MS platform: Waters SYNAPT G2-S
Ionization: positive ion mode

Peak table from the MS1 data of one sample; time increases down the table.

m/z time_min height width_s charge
309.143 1.50 6.3e3 4 -
313.139 1.50 5.8e3 6 -
124.076 1.50 5.4e3 4 -
165.055 1.50 5.2e3 7 -
340.187 1.50 5.2e3 4 -
268.165 1.50 4.7e3 3 -
142.086 1.50 4.3e3 3 -
112.076 1.50 3.7e3 4 -
257.149 1.50 3.4e3 5 -
159.029 1.50 3.2e3 8 -
200.128 1.50 3.1e3 3 -
138.091 1.50 2.8e3 7 -
176.071 1.50 2.7e3 14 -
294.181 1.50 2.2e3 11 -
231.082 1.50 1.6e3 14 -
270.095 1.50 1.5e3 7 -
179.118 1.50 1.3e3 10 -
134.096 1.50 9.2e2 6 -
170.081 1.52 6.4e3 6 -
304.165 1.52 5.2e3 4 -
301.139 1.52 4.9e3 4 -
315.137 1.52 4.9e3 4 -
183.077 1.52 4.6e3 4 -
136.076 1.52 4.5e3 5 -
272.125 1.52 3.2e3 6 -
249.124 1.52 2.1e3 8 -
200.036 1.52 2.0e3 6 -
137.071 1.52 1.9e3 9 -
232.118 1.52 1.9e3 6 -
240.086 1.52 1.9e3 22 -
317.129 1.52 1.7e3 5 -
224.092 1.52 1.7e3 30 -
257.059 1.52 1.7e3 6 -
398.145 1.52 1.7e3 6 -
303.103 1.52 1.3e3 9 -
361.170 1.52 1.2e3 14 -
217.101 1.52 1.1e3 7 -
330.166 1.52 9.8e2 14 -
198.112 1.53 8.3e3 4 -
336.156 1.53 7.1e3 4 -
167.082 1.53 6.9e3 3 -
121.029 1.53 6.0e3 4 -
154.086 1.53 5.9e3 4 -
296.161 1.53 5.3e3 4 -
295.126 1.53 4.7e3 10 -
282.181 1.53 3.3e3 6 -
295.165 1.53 3.0e3 11 -
207.113 1.53 2.9e3 6 -
153.055 1.53 2.7e3 6 -
321.075 1.53 2.6e3 6 -
383.093 1.53 2.5e3 6 -
167.118 1.53 2.3e3 4 -
165.102 1.53 2.2e3 13 -
193.097 1.53 2.2e3 14 -
194.081 1.53 1.9e3 26 -
216.123 1.53 1.8e3 3 -
312.107 1.53 1.8e3 3 -
320.160 1.53 1.8e3 9 -
140.046 1.53 1.5e3 9 -
264.088 1.53 1.0e3 11 -
151.087 1.55 5.9e3 5 -
327.069 1.55 5.8e3 4 -
364.139 1.55 3.9e3 3 -
148.112 1.55 2.2e3 4 -
139.087 1.55 1.9e3 9 -
101.060 1.55 1.7e3 3 -
169.050 1.55 1.5e3 5 -
197.092 1.57 6.7e3 8 -
154.097 1.57 4.8e3 5 -
263.139 1.57 4.2e3 4 -
179.082 1.57 3.8e3 5 -
315.155 1.57 3.7e3 4 -
152.107 1.57 3.4e3 5 -
174.091 1.57 3.2e3 5 -
151.123 1.57 2.8e3 4 -
149.071 1.57 2.7e3 3 -
266.103 1.57 2.4e3 4 -
321.144 1.57 1.1e3 8 -
166.050 1.57 1.1e3 5 -
626.313 1.59 8.5e3 3 -
245.150 1.59 6.8e3 4 -
140.107 1.59 6.2e3 7 -
195.113 1.59 5.7e3 7 -
174.058 1.59 4.3e3 3 -
224.128 1.59 4.3e3 4 -
196.061 1.59 2.7e3 6 -
367.150 1.59 2.3e3 5 -
349.140 1.59 2.1e3 3 -
269.112 1.59 2.1e3 4 -
176.107 1.59 1.9e3 4 -
222.113 1.59 1.5e3 5 -
155.107 1.59 1.3e3 9 -
282.095 1.59 1.2e3 12 -
351.158 1.59 1.2e3 9 -
341.171 1.59 1.0e3 17 -
233.092 1.59 7.7e2 5 -
269.150 1.60 7.5e3 15 1
286.139 1.60 6.2e3 6 -
177.055 1.60 3.7e3 7 -
241.070 1.60 3.6e3 4 -
